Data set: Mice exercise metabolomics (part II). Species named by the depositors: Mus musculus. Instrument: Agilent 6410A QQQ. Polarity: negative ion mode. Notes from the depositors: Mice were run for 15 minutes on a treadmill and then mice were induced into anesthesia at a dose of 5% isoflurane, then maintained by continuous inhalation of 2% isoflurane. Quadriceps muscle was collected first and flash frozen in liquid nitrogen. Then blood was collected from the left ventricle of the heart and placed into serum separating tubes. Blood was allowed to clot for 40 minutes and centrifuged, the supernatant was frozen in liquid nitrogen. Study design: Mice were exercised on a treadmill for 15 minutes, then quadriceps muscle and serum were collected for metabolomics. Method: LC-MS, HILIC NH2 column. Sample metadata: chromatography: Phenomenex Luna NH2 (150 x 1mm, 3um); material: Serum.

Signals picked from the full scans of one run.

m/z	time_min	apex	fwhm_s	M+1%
325.023	25.62	1.2e3	27	-
380.911	25.62	1.1e3	88	-
211.936	25.64	9.2e2	56	-
152.943	25.64	8.4e2	25	-
318.897	25.64	8.0e2	16	-
261.064	25.66	1.7e3	15	-
313.913	25.69	1.8e3	56	-
272.891	25.69	1.7e3	12	-
263.061	25.69	7.7e2	8	-
260.925	25.71	1.5e3	16	-
194.911	25.71	1.3e3	21	-
193.061	25.71	1.1e3	8	-
177.045	25.71	7.3e2	15	-
248.975	25.72	1.4e3	20	-
339.037	25.72	9.1e2	9	-
487.286	25.72	8.7e2	19	-
214.919	25.74	2.1e3	55	-
249.046	25.76	1.9e3	12	-
155.951	25.76	1.5e3	4	-
395.871	25.76	1.1e3	9	-
230.924	25.76	1.1e3	21	-
272.887	25.77	1.5e3	9	-
398.867	25.77	1.2e3	53	-
143.114	25.77	7.2e2	13	-
193.057	25.79	1.2e3	24	-
806.990	25.79	7.9e2	96	-
441.879	25.81	7.2e2	50	-
370.878	25.82	9.1e2	25	-
261.059	25.84	1.7e3	9	-
297.828	25.84	1.4e3	26	-
143.111	25.84	8.7e2	17	-
880.024	25.86	8.5e2	104	-
705.996	25.86	7.8e2	61	-
439.882	25.87	9.3e2	39	-
331.923	25.89	1.1e3	20	-
192.072	25.89	7.8e2	22	-
354.959	25.91	1.4e3	44	-
289.913	25.92	1.2e3	94	-
219.851	25.92	8.1e2	20	-
310.904	25.94	2.3e3	9	-
197.811	25.94	1.6e3	26	-
195.815	25.94	1.4e3	69	-
257.823	25.97	1.4e3	26	-
199.810	25.97	9.5e2	49	-
259.923	25.99	2.0e3	20	-
249.046	26.01	2.2e3	7	-
474.846	26.01	1.9e3	42	-
253.024	26.01	9.9e2	43	-
198.962	26.01	8.5e2	7	-
414.885	26.02	1.1e3	13	-
339.039	26.02	8.5e2	9	-
432.941	26.02	7.4e2	7	-
219.853	26.02	7.1e2	8	-
199.005	26.04	1.8e3	37	-
518.852	26.04	1.2e3	49	-
255.826	26.06	1.4e3	19	-
256.239	26.06	9.2e2	13	-
248.048	26.07	9.8e2	41	-
253.020	26.07	8.3e2	8	-
196.907	26.09	1.4e3	32	-
272.888	26.09	1.4e3	7	-
285.054	26.09	8.7e2	11	-
329.925	26.11	1.0e3	11	-
209.068	26.11	8.5e2	6	-
195.037	26.11	8.4e2	45	-
476.839	26.11	7.2e2	12	-
290.911	26.12	9.9e2	7	-
191.022	26.12	9.3e2	11	-
256.247	26.16	1.0e3	8	-
456.834	26.16	8.4e2	57	-
313.912	26.17	1.6e3	9	-
157.126	26.17	1.4e3	29	-
339.036	26.17	8.0e2	12	-
171.144	26.19	8.0e2	21	-
230.924	26.19	7.9e2	8	-
249.041	26.21	2.3e3	11	-
248.978	26.21	1.5e3	18	-
193.061	26.21	1.4e3	7	-
157.130	26.21	1.1e3	8	-
395.872	26.21	1.0e3	51	-
177.045	26.21	1.0e3	26	-
397.872	26.22	1.1e3	7	-
289.918	26.24	1.1e3	6	-
160.851	26.24	1.1e3	7	-
260.930	26.26	1.4e3	7	-
186.981	26.27	1.3e3	24	-
354.963	26.27	1.1e3	16	-
196.911	26.29	1.3e3	24	-
325.021	26.29	1.2e3	31	-
194.912	26.31	1.2e3	4	-
370.875	26.31	1.0e3	38	-
261.062	26.32	2.0e3	26	-
156.948	26.32	1.4e3	7	-
195.814	26.32	1.4e3	9	-
289.913	26.32	1.3e3	22	-
197.812	26.32	1.3e3	11	-
193.057	26.32	9.2e2	8	-
299.822	26.34	1.0e3	9	-
439.880	26.34	8.0e2	29	-
366.895	26.36	1.4e3	18	-
337.905	26.37	2.2e3	35	-
257.822	26.37	1.3e3	12	-
442.871	26.37	8.0e2	17	-
259.927	26.39	2.1e3	40	-
186.977	26.39	8.6e2	9	-
249.042	26.41	2.2e3	12	-
287.916	26.41	2.2e3	23	-
211.935	26.41	8.8e2	9	-
134.898	26.41	7.2e2	22	-
338.901	26.42	1.7e3	44	-
313.915	26.42	1.3e3	11	-
230.921	26.42	1.0e3	11	-
199.007	26.44	1.7e3	26	-
331.925	26.44	1.3e3	20	-
274.886	26.44	1.2e3	45	-
198.960	26.46	1.3e3	55	-
116.967	26.46	9.1e2	16	-
194.942	26.46	7.3e2	5	-
248.051	26.47	9.7e2	24	-
398.871	26.47	8.5e2	7	-
958.973	26.49	1.4e3	68	-
209.073	26.49	8.8e2	4	-
96.974	26.49	7.6e2	23	-
155.952	26.51	1.9e3	22	-
261.060	26.52	1.9e3	21	-
221.846	26.52	8.2e2	16	-
261.064	26.54	2.0e3	10	-
285.108	26.54	1.5e3	7	-
157.128	26.54	1.4e3	21	-
331.925	26.54	1.3e3	24	-
195.042	26.54	8.7e2	10	-
230.924	26.54	7.9e2	14	-
318.895	26.54	7.7e2	23	-
294.896	26.54	7.4e2	5	-
287.918	26.56	2.0e3	13	-
414.882	26.56	1.1e3	22	-
285.054	26.56	8.6e2	13	-
173.083	26.56	8.1e2	9	-
398.866	26.56	8.0e2	14	-
272.890	26.57	1.3e3	43	-
212.935	26.57	8.8e2	10	-
441.877	26.57	7.6e2	8	-
197.813	26.59	2.3e3	9	-
160.846	26.59	1.8e3	122	-
162.842	26.59	1.2e3	21	-
318.890	26.59	9.0e2	10	-
442.873	26.59	8.0e2	45	-
380.913	26.61	1.0e3	26	-
285.104	26.62	1.9e3	8	-
260.925	26.62	1.7e3	20	-
276.936	26.62	1.6e3	24	-
290.912	26.62	8.1e2	13	-
806.995	26.64	7.3e2	54	-
489.280	26.66	1.1e3	14	-
505.277	26.66	9.5e2	16	-
194.944	26.67	9.9e2	17	-
293.895	26.67	9.6e2	39	-
334.156	26.67	8.7e2	6	-
162.846	26.69	1.3e3	35	-
352.863	26.69	8.5e2	29	-
332.924	26.71	1.7e3	25	-
160.850	26.71	1.6e3	31	-
259.827	26.71	9.0e2	10	-
486.260	26.71	7.8e2	22	-
197.815	26.72	2.1e3	30	-
195.819	26.72	1.7e3	30	-
119.035	26.74	2.2e3	57	-
214.918	26.76	2.0e3	31	-
329.929	26.76	1.1e3	57	-
416.279	26.76	8.1e2	13	-
338.901	26.77	1.0e3	20	-
212.938	26.77	1.0e3	9	-
502.261	26.77	7.1e2	22	-
276.939	26.79	1.3e3	12	-
285.057	26.79	1.3e3	9	-
199.812	26.79	1.2e3	44	-
143.114	26.79	9.8e2	20	-
219.853	26.81	2.2e3	36	-
477.270	26.81	1.9e3	30	-
313.915	26.81	1.3e3	24	-
195.041	26.81	7.2e2	22	-
432.267	26.82	8.0e2	28	-
299.826	26.84	1.8e3	37	-
156.954	26.84	1.5e3	24	-
461.284	26.84	1.5e3	7	-
473.275	26.84	1.0e3	9	-
504.283	26.84	9.0e2	11	-
681.352	26.84	7.7e2	31	-
459.310	26.84	7.4e2	14	-
505.284	26.86	1.3e3	23	-
462.269	26.86	8.1e2	16	-
335.803	26.86	8.0e2	18	-
475.304	26.86	7.7e2	14	-
531.295	26.86	7.2e2	30	-
513.301	26.87	1.4e3	29	-
416.274	26.87	1.3e3	22	-
174.067	26.87	1.3e3	17	-
529.299	26.87	1.2e3	18	-
637.355	26.87	1.2e3	20	-
478.266	26.87	7.6e2	13	-
